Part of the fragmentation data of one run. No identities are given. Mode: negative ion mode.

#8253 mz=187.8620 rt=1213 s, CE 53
{mass_to_charge:61.988, h:100; mass_to_charge:141.869, h:63; mass_to_charge:159.880, h:41; mass_to_charge:187.862, h:6}

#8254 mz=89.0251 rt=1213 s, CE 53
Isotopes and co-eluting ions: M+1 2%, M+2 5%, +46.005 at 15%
{mass_to_charge:89.025, h:100; mass_to_charge:66.323, h:2; mass_to_charge:73.654, h:2; mass_to_charge:50.320, h:1}

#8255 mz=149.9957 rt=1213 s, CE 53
{mass_to_charge:91.991, h:100; mass_to_charge:149.996, h:93; mass_to_charge:132.831, h:85; mass_to_charge:128.962, h:77}

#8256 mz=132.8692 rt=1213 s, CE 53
{mass_to_charge:132.869, h:100; mass_to_charge:68.996, h:56; mass_to_charge:115.005, h:34; mass_to_charge:118.382, h:18; mass_to_charge:99.475, h:16; mass_to_charge:82.587, h:15; mass_to_charge:66.643, h:14}

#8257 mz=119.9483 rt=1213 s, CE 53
{mass_to_charge:61.988, h:100; mass_to_charge:84.147, h:6; mass_to_charge:96.672, h:6; mass_to_charge:62.040, h:6; mass_to_charge:73.317, h:6; mass_to_charge:69.746, h:6; mass_to_charge:79.870, h:6; mass_to_charge:84.386, h:5}

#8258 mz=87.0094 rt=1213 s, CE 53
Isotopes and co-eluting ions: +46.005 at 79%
{mass_to_charge:87.009, h:100; mass_to_charge:72.993, h:53; mass_to_charge:56.591, h:51; mass_to_charge:67.173, h:51; mass_to_charge:59.810, h:48; mass_to_charge:69.816, h:46; mass_to_charge:78.729, h:45; mass_to_charge:76.619, h:42}

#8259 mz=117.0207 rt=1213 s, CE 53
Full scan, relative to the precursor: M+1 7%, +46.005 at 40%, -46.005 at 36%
{mass_to_charge:73.030, h:100; mass_to_charge:99.927, h:27; mass_to_charge:117.021, h:22; mass_to_charge:108.867, h:17; mass_to_charge:54.041, h:15}

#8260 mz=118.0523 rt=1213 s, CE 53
{mass_to_charge:74.025, h:100; mass_to_charge:91.994, h:45; mass_to_charge:118.053, h:44; mass_to_charge:72.009, h:40; mass_to_charge:74.967, h:26}

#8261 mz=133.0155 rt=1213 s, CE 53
{mass_to_charge:68.996, h:100; mass_to_charge:115.005, h:56; mass_to_charge:71.014, h:47; mass_to_charge:133.016, h:24}

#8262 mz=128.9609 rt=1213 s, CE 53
{mass_to_charge:84.944, h:100; mass_to_charge:91.992, h:24; mass_to_charge:115.860, h:19; mass_to_charge:86.546, h:18; mass_to_charge:86.707, h:17; mass_to_charge:97.410, h:16; mass_to_charge:64.731, h:14}

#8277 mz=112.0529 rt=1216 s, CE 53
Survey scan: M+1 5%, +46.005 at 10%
{mass_to_charge:112.053, h:100; mass_to_charge:78.220, h:6; mass_to_charge:92.139, h:6; mass_to_charge:73.344, h:5; mass_to_charge:71.244, h:5; mass_to_charge:76.711, h:5; mass_to_charge:73.610, h:5; mass_to_charge:66.773, h:5}

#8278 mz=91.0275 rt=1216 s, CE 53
{mass_to_charge:69.462, h:100; mass_to_charge:68.386, h:84; mass_to_charge:69.221, h:80; mass_to_charge:84.334, h:78; mass_to_charge:57.322, h:77; mass_to_charge:62.799, h:74; mass_to_charge:53.176, h:73; mass_to_charge:52.191, h:69; mass_to_charge:50.990, h:63}

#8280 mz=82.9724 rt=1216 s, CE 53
{mass_to_charge:71.025, h:100; mass_to_charge:73.045, h:92; mass_to_charge:55.051, h:89}

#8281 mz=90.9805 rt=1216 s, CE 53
{mass_to_charge:59.985, h:100; mass_to_charge:60.233, h:85}

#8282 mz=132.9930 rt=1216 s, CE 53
{mass_to_charge:68.996, h:100; mass_to_charge:115.005, h:33; mass_to_charge:91.993, h:31}

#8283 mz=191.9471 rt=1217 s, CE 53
{mass_to_charge:61.988, h:100; mass_to_charge:145.864, h:18; mass_to_charge:163.874, h:18; mass_to_charge:100.011, h:6; mass_to_charge:102.127, h:5; mass_to_charge:110.927, h:5; mass_to_charge:60.031, h:5; mass_to_charge:83.905, h:5}

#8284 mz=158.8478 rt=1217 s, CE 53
{mass_to_charge:158.849, h:100; mass_to_charge:94.567, h:87; mass_to_charge:53.705, h:76; mass_to_charge:82.999, h:76; mass_to_charge:150.692, h:74; mass_to_charge:61.844, h:70; mass_to_charge:69.960, h:69; mass_to_charge:68.610, h:65; mass_to_charge:51.202, h:53}

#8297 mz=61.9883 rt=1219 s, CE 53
{mass_to_charge:61.988, h:100}

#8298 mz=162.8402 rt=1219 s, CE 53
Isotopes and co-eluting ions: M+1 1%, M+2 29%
{mass_to_charge:162.840, h:100; mass_to_charge:61.988, h:13; mass_to_charge:155.360, h:7; mass_to_charge:132.747, h:5; mass_to_charge:76.663, h:5; mass_to_charge:51.793, h:5; mass_to_charge:59.377, h:4}

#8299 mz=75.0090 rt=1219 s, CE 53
{mass_to_charge:75.009, h:100; mass_to_charge:61.899, h:10; mass_to_charge:71.655, h:8; mass_to_charge:58.159, h:8; mass_to_charge:66.121, h:8}

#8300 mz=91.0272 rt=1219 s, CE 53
{mass_to_charge:80.310, h:100; mass_to_charge:52.624, h:92; mass_to_charge:50.216, h:82}

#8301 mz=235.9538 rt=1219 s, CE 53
{mass_to_charge:61.988, h:100; mass_to_charge:91.990, h:9; mass_to_charge:200.938, h:6; mass_to_charge:82.338, h:6; mass_to_charge:66.251, h:5; mass_to_charge:50.574, h:5; mass_to_charge:63.876, h:5}

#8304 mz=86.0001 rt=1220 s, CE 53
{mass_to_charge:86.000, h:100; mass_to_charge:82.019, h:25; mass_to_charge:61.090, h:24; mass_to_charge:68.959, h:23}

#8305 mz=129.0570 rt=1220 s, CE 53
{mass_to_charge:84.944, h:100; mass_to_charge:91.990, h:32; mass_to_charge:66.888, h:23; mass_to_charge:55.073, h:20}

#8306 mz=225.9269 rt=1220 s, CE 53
{mass_to_charge:61.988, h:100; mass_to_charge:91.992, h:18; mass_to_charge:138.654, h:11; mass_to_charge:141.885, h:10; mass_to_charge:96.502, h:10; mass_to_charge:80.382, h:10; mass_to_charge:88.286, h:9}

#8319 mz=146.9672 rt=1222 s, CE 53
{mass_to_charge:61.988, h:100}

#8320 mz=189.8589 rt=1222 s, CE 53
{mass_to_charge:61.988, h:100; mass_to_charge:143.866, h:68; mass_to_charge:161.877, h:39; mass_to_charge:189.860, h:9}

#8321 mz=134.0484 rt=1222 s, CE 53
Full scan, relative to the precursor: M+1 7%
{mass_to_charge:134.049, h:100; mass_to_charge:91.991, h:38; mass_to_charge:107.038, h:36; mass_to_charge:92.026, h:22; mass_to_charge:56.898, h:15}

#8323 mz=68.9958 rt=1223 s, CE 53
{mass_to_charge:58.104, h:100; mass_to_charge:60.550, h:99}

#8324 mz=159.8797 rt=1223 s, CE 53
{mass_to_charge:61.988, h:100; mass_to_charge:141.869, h:73; mass_to_charge:159.880, h:48; mass_to_charge:71.288, h:20; mass_to_charge:105.533, h:20; mass_to_charge:81.288, h:20; mass_to_charge:56.197, h:19; mass_to_charge:55.470, h:18; mass_to_charge:72.512, h:18}

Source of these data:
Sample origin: Mus musculus
Acquired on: Thermo Q Exactive Orbitrap
Time: 4 h after injection
Dose: 3 µg per mouse
Material: duodenum intestinal content
Treatment: intracerebroventricular leptin
Run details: treatment group: Leptin; sample source: Intestinal content
Study: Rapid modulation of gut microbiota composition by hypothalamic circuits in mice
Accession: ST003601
